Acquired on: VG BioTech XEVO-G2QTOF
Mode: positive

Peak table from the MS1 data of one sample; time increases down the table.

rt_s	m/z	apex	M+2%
656	633.417	7.6e2	-
656	101.071	1.5e3	-
656	592.266	6.9e2	-
656	509.390	6.8e2	-
656	181.123	1.2e3	-
656	533.344	1.6e3	-
656	608.287	8.5e2	-
656	609.273	7.1e2	-
656	615.404	6.6e2	-
657	477.385	1.8e3	-
657	617.418	9.5e2	-
657	608.250	7.4e2	-
657	494.392	1.7e3	-
657	599.413	1.2e3	-
657	515.370	9.4e2	-
657	547.361	8.1e2	-
657	539.455	1.7e3	-
657	526.431	7.8e2	-
657	450.332	7.2e2	-
657	467.338	1.9e3	-
657	512.395	1.7e3	-
657	622.264	1.0e3	-
657	598.636	8.8e2	-
657	592.272	6.5e2	-
658	432.320	2.4e3	-
658	506.299	1.3e3	-
658	449.327	2.0e3	-
658	414.313	6.5e2	-
658	153.130	7.4e2	-
658	281.248	1.5e3	-
658	626.669	1.2e3	-
658	503.338	7.7e2	-
658	469.260	6.6e2	-
658	149.025	1.0e3	-
659	520.443	1.6e3	-
659	671.277	1.6e3	-
659	482.398	7.4e2	-
659	438.385	6.6e2	-
659	494.399	1.3e3	-
659	459.308	9.0e2	-
659	477.391	8.4e2	-
659	515.335	7.3e2	-
659	655.301	6.2e2	-
659	415.283	6.3e2	-
659	135.082	7.8e2	-
659	652.258	6.5e2	-
659	488.288	1.6e3	-
659	223.171	8.1e2	-
659	537.434	6.4e2	-
659	545.428	1.6e3	-
659	655.285	6.7e2	-
659	439.360	2.2e3	-
659	413.306	1.2e3	-
659	421.351	1.0e3	-
659	466.354	2.3e3	-
659	177.165	7.5e2	-
660	545.434	1.8e3	-
660	536.432	1.6e3	-
660	494.390	1.8e3	-
660	510.381	6.9e2	-
660	521.452	6.8e2	-
660	706.325	6.8e2	-
660	461.232	6.6e2	-
660	467.361	7.9e2	-
660	575.445	9.3e2	-
660	608.298	8.0e2	-
660	521.432	7.5e2	-
660	268.275	6.9e2	-
660	169.087	7.5e2	-
660	575.454	6.6e2	-
660	521.441	1.2e3	-
660	671.286	8.0e2	-
661	777.250	1.3e3	-
661	1274.529	7.5e2	-
661	693.184	1.3e3	-
661	710.208	7.8e2	-
661	640.276	9.3e2	-
661	675.221	2.1e3	-
661	608.289	8.4e2	-
661	607.264	7.7e2	-
661	778.250	7.2e2	-
661	1273.502	6.5e2	-
661	731.142	6.6e2	-
661	487.295	8.8e2	-
662	273.132	1.5e3	-
662	724.333	1.2e3	-
662	608.282	9.1e2	-
662	794.237	1.2e3	-
662	391.284	6.6e2	-
662	171.150	1.1e3	-
662	281.249	1.7e3	-
662	525.229	1.1e3	-
662	441.263	7.7e2	-
662	655.318	7.1e2	-
663	607.258	7.2e2	-
663	525.223	1.1e3	-
663	655.293	9.6e2	-
663	356.353	8.4e2	-
663	670.299	1.1e3	-
664	591.262	8.1e2	-
664	469.256	6.5e2	-
664	525.231	8.9e2	-
664	624.262	7.7e2	-
664	257.268	9.1e2	-
664	270.281	2.2e3	-
665	171.151	8.9e2	-
665	667.279	2.0e3	-
665	224.166	9.8e2	-
665	655.280	7.3e2	-
665	654.261	8.1e2	-
665	671.275	7.9e2	-
666	708.268	6.4e2	-
666	687.267	1.1e3	-
666	1240.499	7.4e2	-
666	653.256	2.3e3	-
666	1279.485	1.2e3	-
666	1279.502	1.2e3	-
666	622.215	1.2e3	-
666	1240.545	9.6e2	-
666	638.272	7.6e2	-
666	636.260	1.0e3	-
666	685.255	6.8e2	-
667	1257.533	7.6e2	-
667	655.272	7.4e2	-
667	652.284	1.8e3	-
667	607.265	7.5e2	-
667	1240.527	1.3e3	-
667	224.168	7.9e2	-
667	1271.548	7.6e2	45
667	670.258	7.4e2	-
667	654.254	9.4e2	-
667	273.136	8.2e2	-
667	641.268	6.9e2	-
668	1231.554	9.6e2	-
668	146.982	1.0e3	-
668	669.272	1.1e3	-
668	1231.540	9.5e2	-
668	1230.580	6.7e2	-
668	659.231	2.0e3	-
669	639.284	1.4e3	-
669	669.275	6.4e2	-
669	224.166	1.3e3	-
669	660.240	7.6e2	-
669	651.274	8.5e2	-
669	653.259	7.6e2	-
669	354.412	6.8e2	-
670	599.413	8.0e2	11
670	135.082	7.4e2	-
670	273.133	1.6e3	-
670	1187.576	1.5e3	-
670	1214.531	1.5e3	-
670	653.265	8.9e2	-
670	658.269	6.6e2	-
670	146.983	8.9e2	-
670	669.265	8.2e2	-
670	671.277	6.4e2	-
671	296.135	6.3e2	-
671	681.268	9.1e2	-
671	1213.558	1.5e3	-
671	643.271	7.0e2	-
671	632.254	6.4e2	-
671	607.262	1.5e3	-
671	224.168	7.3e2	-
671	593.567	1.4e3	-
671	640.258	7.8e2	-
671	657.261	2.2e3	-
671	642.268	1.9e3	-
671	594.215	1.4e3	-
671	1188.555	1.6e3	-
671	1184.537	1.2e3	-
671	1214.567	9.9e2	-
671	627.274	6.9e2	-
671	1183.534	6.4e2	-
672	631.236	2.1e3	-
672	607.253	1.1e3	-
672	669.258	6.4e2	-
672	640.268	7.4e2	-
672	656.284	7.4e2	-
672	657.309	8.9e2	-
672	607.263	8.8e2	-
672	639.289	7.6e2	-
672	673.289	6.9e2	-
673	593.222	1.1e3	-
673	632.231	8.0e2	-
673	1214.538	6.4e2	-
673	271.276	1.6e3	-
673	632.242	9.8e2	-
673	658.273	6.3e2	-
673	599.414	1.5e3	-
673	589.246	1.1e3	-
674	657.291	1.4e3	-
674	299.205	7.4e2	-
674	661.247	1.5e3	-
674	589.241	6.4e2	-
674	661.236	1.2e3	-
674	640.287	1.8e3	-
674	273.130	6.3e2	-
675	153.140	7.6e2	-
675	299.200	7.1e2	-
675	631.249	1.2e3	-
676	224.166	1.2e3	-
676	146.982	1.2e3	-
676	235.174	6.3e2	-
676	469.262	6.9e2	-
677	422.305	8.3e2	-
677	339.347	1.1e3	-
677	171.151	8.6e2	-
677	538.452	8.2e2	-
678	384.348	1.2e3	-
678	422.304	1.3e3	-
678	592.271	1.0e3	-
678	475.383	2.4e3	7
678	457.369	1.2e3	-
678	493.394	1.1e3	-
678	599.412	1.6e3	-
678	538.447	1.3e3	-
678	532.347	2.2e3	-
678	493.389	1.2e3	-
678	512.396	9.3e2	-
678	479.255	7.3e2	-
678	153.141	7.0e2	-
679	431.319	2.0e3	-
679	476.378	7.9e2	-
679	600.415	6.7e2	-
679	289.144	6.5e2	-
679	124.088	6.5e2	-
679	476.385	9.4e2	-
679	479.245	7.0e2	-
679	354.412	7.1e2	-
680	663.245	6.6e2	-
680	532.356	1.4e3	-
680	493.393	8.2e2	-
680	135.081	1.0e3	-
680	662.245	1.7e3	-
680	653.300	7.5e2	-
681	587.336	7.6e2	-
681	153.139	7.3e2	-
681	662.255	1.4e3	-
681	527.233	9.3e2	-
681	532.334	1.3e3	-
681	171.150	8.2e2	-
681	289.142	6.5e2	-
681	659.227	6.4e2	-
681	104.108	1.7e3	-
682	662.245	6.5e2	-
682	245.117	8.9e2	-
682	504.302	6.6e2	-
682	142.124	2.0e3	-
682	527.226	8.3e2	-
682	532.324	6.6e2	-
683	525.222	1.4e3	-
683	656.286	1.3e3	-
683	611.300	9.2e2	-
683	647.271	6.7e2	-
684	1229.571	7.6e2	-
684	694.288	1.2e3	-
684	638.274	2.0e3	-
684	673.286	9.4e2	-
684	1254.534	1.1e3	-
684	1212.563	1.4e3	-
684	637.267	8.3e2	-
684	1257.557	6.9e2	-
684	654.272	6.6e2	-
684	611.317	6.3e2	-
685	608.228	1.7e3	-
685	1217.592	1.0e3	-
685	652.287	2.1e3	-
685	1229.578	7.0e2	40
685	608.371	2.2e3	-
685	1212.572	1.8e3	-
685	1261.556	8.6e2	-
685	274.140	1.8e3	-
685	1229.559	7.2e2	-
685	624.292	1.3e3	-
685	653.280	7.7e2	-
685	671.264	6.8e2	-
687	607.232	1.1e3	-
687	593.282	7.4e2	-
687	1253.513	6.4e2	-
687	647.244	1.4e3	-
687	622.268	6.7e2	-
687	1131.493	6.6e2	49
687	640.295	6.5e2	-
688	647.252	1.5e3	-
688	171.150	6.4e2	-
688	310.311	2.3e3	-
688	338.344	6.9e2	-
689	654.302	1.2e3	-
689	284.296	8.7e2	-
689	526.234	7.1e2	-
689	224.166	7.0e2	-
689	647.263	6.3e2	-
689	281.296	1.7e3	-
689	638.297	7.5e2	-
689	579.259	1.2e3	-
689	610.293	6.3e2	-
689	526.230	8.8e2	-
689	310.313	1.5e3	-
690	167.035	8.5e2	-
690	617.217	7.0e2	-
690	354.410	6.4e2	-
690	289.142	8.2e2	-
690	279.161	7.9e2	-
690	593.276	1.0e3	-
690	853.550	9.7e2	-
690	653.314	8.6e2	-
690	336.327	7.0e2	-
691	899.576	6.6e2	-
691	942.614	9.9e2	-
692	941.616	1.7e3	-
692	832.631	6.3e2	-
692	898.593	1.7e3	15
692	135.081	1.1e3	-
692	526.228	9.4e2	-
692	788.609	7.1e2	-
693	766.528	8.3e2	-
693	811.543	7.6e2	-
693	942.635	7.2e2	-
693	289.139	6.6e2	-
693	490.293	7.2e2	-
693	855.556	7.7e2	-
693	766.516	1.6e3	-
694	855.568	8.5e2	-
694	810.544	1.7e3	-
694	171.150	6.5e2	-
694	634.451	6.3e2	-
694	678.463	1.6e3	-
694	744.582	7.0e2	-
695	612.504	1.4e3	-
695	656.529	1.1e3	-
695	766.530	1.0e3	-
695	634.436	1.4e3	13
695	722.489	1.4e3	-
695	810.535	1.2e3	-
695	289.141	8.4e2	-
695	767.516	8.1e2	-
695	679.458	6.4e2	-
695	546.382	6.3e2	-
695	391.291	7.0e2	-
696	787.464	7.8e2	-
696	854.555	1.2e3	-
696	245.114	1.1e3	-
696	590.412	1.4e3	-
696	502.366	7.0e2	-
696	700.558	1.0e3	-
696	568.478	1.0e3	-
696	855.573	7.7e2	-
696	678.452	7.2e2	-
696	545.381	2.3e3	-
696	501.355	2.0e3	16
696	524.456	7.5e2	-
696	457.329	1.3e3	-
697	130.160	6.6e2	-
697	413.306	7.3e2	-
697	854.573	9.6e2	-
697	810.526	9.1e2	-
697	612.509	9.1e2	-
697	458.332	7.1e2	-
697	786.476	1.3e3	-
697	766.528	1.1e3	-
697	700.545	6.4e2	-
698	501.366	1.4e3	-
698	678.462	9.4e2	-
698	413.303	9.0e2	-
698	786.465	1.0e3	-
698	501.354	1.4e3	-
700	589.397	7.8e2	-
700	898.581	6.4e2	-
700	766.514	7.9e2	-
700	589.407	1.1e3	-
700	354.412	6.8e2	-
701	633.424	7.6e2	-
701	171.150	6.9e2	-
701	501.366	6.8e2	-
701	941.617	6.7e2	-
701	633.436	9.6e2	-
701	853.548	7.4e2	-
702	854.562	6.9e2	-
702	224.169	6.7e2	-
702	365.166	7.0e2	-
702	526.229	1.6e3	-
702	645.244	8.9e2	-
703	853.571	7.6e2	-
703	507.216	6.6e2	-
703	367.188	6.4e2	-
703	224.165	6.9e2	-
703	765.509	8.1e2	-
704	608.299	8.3e2	-
704	721.488	7.0e2	-
704	527.234	7.8e2	-
704	457.270	1.1e3	-
704	335.198	6.6e2	-
704	419.316	7.0e2	-
704	645.252	8.2e2	-
705	104.108	1.1e3	-
705	289.142	7.5e2	-
705	135.081	1.0e3	-
705	365.176	6.3e2	-
705	419.320	7.7e2	-
705	354.412	7.6e2	-
